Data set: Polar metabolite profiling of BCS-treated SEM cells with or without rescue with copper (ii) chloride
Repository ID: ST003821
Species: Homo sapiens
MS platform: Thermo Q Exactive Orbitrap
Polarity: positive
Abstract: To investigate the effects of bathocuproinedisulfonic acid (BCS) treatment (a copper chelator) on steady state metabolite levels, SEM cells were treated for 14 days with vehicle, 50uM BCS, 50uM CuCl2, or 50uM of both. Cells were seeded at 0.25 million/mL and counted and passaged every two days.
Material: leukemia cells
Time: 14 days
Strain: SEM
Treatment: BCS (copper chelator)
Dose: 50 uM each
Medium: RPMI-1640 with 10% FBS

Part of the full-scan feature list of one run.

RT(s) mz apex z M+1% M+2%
406 330.008 7.0e4 - - -
406 136.105 7.0e4 - - -
406 189.993 6.8e4 - - -
406 462.146 6.7e4 - - -
406 327.077 6.6e4 - - -
408 90.091 3.7e5 - - -
408 247.128 7.9e4 - - -
408 460.042 7.2e4 - - -
408 188.165 7.0e4 - - -
409 173.165 4.3e5 - - -
409 441.269 1.1e5 - - -
411 345.086 5.3e5 1 21 -
411 134.081 3.8e5 - - -
411 804.938 2.3e5 1 35 -
411 420.034 7.4e4 - - -
412 113.107 3.2e5 - - -
412 148.097 2.3e5 - - -
412 98.984 6.7e4 - - -
412 162.009 6.5e4 - - -
414 150.076 1.4e5 - - -
414 750.982 1.0e5 - - -
414 424.944 7.6e4 - - -
414 120.070 6.4e4 - - -
415 408.970 2.4e5 - - -
415 772.965 1.8e5 1 37 -
415 224.039 1.4e5 - - -
415 142.035 1.3e5 - - -
415 481.113 9.9e4 - - -
415 167.048 9.7e4 - - -
415 516.037 9.0e4 - - -
415 302.016 8.5e4 - - -
415 154.134 8.2e4 - - -
415 402.963 6.8e4 - - -
415 469.028 6.4e4 - - -
417 165.051 6.4e5 - - -
417 230.113 5.0e5 - - -
417 181.029 1.7e5 - - -
417 140.002 1.2e5 - - -
417 183.062 1.2e5 - - -
418 277.048 2.8e5 - - -
418 124.024 8.7e4 - - -
419 287.087 8.4e5 - - -
419 203.139 7.9e5 - - -
419 216.087 5.4e5 - - -
419 404.960 5.3e5 - - -
419 297.069 3.7e5 - - -
419 198.087 2.2e5 - - -
419 784.953 2.1e5 - - -
419 208.064 2.0e5 - - -
419 413.140 2.0e5 - - -
419 121.028 1.1e5 - - -
419 154.086 1.1e5 - - -
419 116.107 1.0e5 - - -
421 273.072 8.3e5 - - -
421 199.060 7.4e5 - - -
421 213.087 6.8e5 - - -
421 217.071 5.9e5 - - -
421 244.082 5.3e5 - - -
421 259.092 5.3e5 - - -
421 229.118 4.8e5 - - -
421 204.087 4.7e5 - - -
421 272.088 4.7e5 - - -
421 278.074 4.6e5 - - -
421 230.066 4.6e5 - - -
421 141.066 4.5e5 - - -
421 653.101 4.5e5 - - -
421 252.108 4.2e5 - - -
421 216.098 4.1e5 - - -
421 149.071 4.1e5 - - -
421 274.080 3.7e5 - - -
421 227.066 3.6e5 - - -
421 228.087 3.5e5 - - -
421 226.071 3.4e5 - - -
421 195.077 3.4e5 - - -
421 155.082 3.2e5 - - -
421 225.087 3.1e5 - - -
421 241.081 3.1e5 - - -
421 394.022 3.1e5 - - -
421 168.066 3.0e5 - - -
421 186.076 2.8e5 - - -
421 243.097 2.8e5 - - -
421 486.063 2.7e5 - - -
421 123.055 2.6e5 - - -
421 754.978 2.6e5 - - -
421 139.039 2.2e5 - - -
421 144.066 2.2e5 - - -
421 160.097 2.1e5 - - -
421 244.093 2.1e5 - - -
421 246.097 2.1e5 - - -
421 317.097 2.0e5 - - -
421 198.076 2.0e5 - - -
421 271.093 2.0e5 - - -
421 248.093 2.0e5 - - -
421 227.103 1.9e5 - - -
421 278.086 1.9e5 - - -
421 211.072 1.8e5 - - -
421 248.076 1.8e5 - - -
421 513.080 1.8e5 - - -
421 188.056 1.8e5 - - -
421 273.108 1.8e5 - - -
421 125.035 1.7e5 - - -
421 224.055 1.7e5 - - -
421 433.137 1.7e5 - - -
421 391.025 1.7e5 - - -
421 405.064 1.6e5 - - -
421 301.102 1.6e5 - - -
421 213.106 1.5e5 - - -
421 458.124 1.4e5 - - -
421 303.118 1.4e5 - - -
421 352.058 1.3e5 - - -
421 227.055 1.3e5 - - -
421 361.123 1.3e5 - - -
421 373.123 1.3e5 - - -
421 197.045 1.2e5 - - -
421 292.102 1.1e5 - - -
422 129.066 6.7e5 - - -
422 184.061 6.4e5 - - -
422 371.052 6.4e5 - - -
422 183.076 6.3e5 - - -
422 182.048 6.1e5 - - -
422 220.082 5.6e5 - - -
422 255.097 5.5e5 - - -
422 190.107 5.5e5 - - -
422 297.118 5.5e5 - - -
422 276.071 5.1e5 - - -
422 158.027 5.1e5 - - -
422 348.993 5.0e5 - - -
422 84.044 4.6e5 - - -
422 158.045 4.5e5 - - -
422 261.144 4.5e5 - - -
422 174.040 4.3e5 - - -
422 199.071 4.1e5 - - -
422 153.066 4.0e5 - - -
422 164.055 4.0e5 - - -
422 172.061 3.9e5 - - -
422 125.071 3.5e5 - - -
422 222.097 3.5e5 - - -
422 231.061 3.3e5 - - -
422 228.098 3.2e5 - - -
422 331.065 3.1e5 - - -
422 143.045 3.1e5 - - -
422 205.082 3.1e5 - - -
422 140.034 3.0e5 - - -
422 249.108 3.0e5 - - -
422 242.066 2.9e5 - - -
422 200.056 2.9e5 - - -
422 169.061 2.8e5 - - -
422 131.034 2.7e5 - - -
422 122.024 2.7e5 - - -
422 277.102 2.6e5 - - -
422 126.055 2.6e5 - - -
422 214.082 2.6e5 - - -
422 185.056 2.5e5 - - -
422 239.066 2.4e5 - - -
422 274.103 2.3e5 - - -
422 238.082 2.3e5 - - -
422 285.059 2.2e5 - - -
422 293.097 2.2e5 - - -
422 319.065 2.2e5 - - -
422 162.076 2.1e5 - - -
422 196.061 2.1e5 - - -
422 192.050 2.0e5 - - -
422 315.070 2.0e5 - - -
422 290.087 2.0e5 - - -
422 288.119 1.9e5 - - -
422 258.108 1.9e5 - - -
422 240.050 1.8e5 - - -
422 181.050 1.8e5 - - -
422 258.073 1.7e5 - - -
422 272.077 1.7e5 - - -
422 212.055 1.7e5 - - -
422 438.219 1.6e5 - - -
422 165.066 1.6e5 - - -
422 313.102 1.6e5 - - -
422 180.066 1.6e5 - - -
422 283.092 1.6e5 - - -
422 85.028 1.6e5 - - -
422 285.071 1.5e5 - - -
422 274.092 1.5e5 - - -
422 315.118 1.5e5 - - -
422 135.055 1.5e5 - - -
422 170.092 1.5e5 - - -
422 391.086 1.4e5 - - -
422 269.113 1.4e5 - - -
422 319.112 1.3e5 - - -
422 253.082 1.3e5 - - -
422 304.102 1.3e5 - - -
422 357.080 1.3e5 - - -
422 160.060 1.2e5 - - -
422 199.108 1.2e5 - - -
422 303.071 1.2e5 - - -
422 600.074 1.2e5 - - -
422 114.055 1.1e5 - - -
422 174.112 1.1e5 - - -
422 285.108 1.0e5 - - -
422 288.107 1.0e5 - - -
422 210.100 9.4e4 - - -
424 127.050 7.5e5 - - -
424 225.039 5.4e5 - - -
424 215.102 5.3e5 - - -
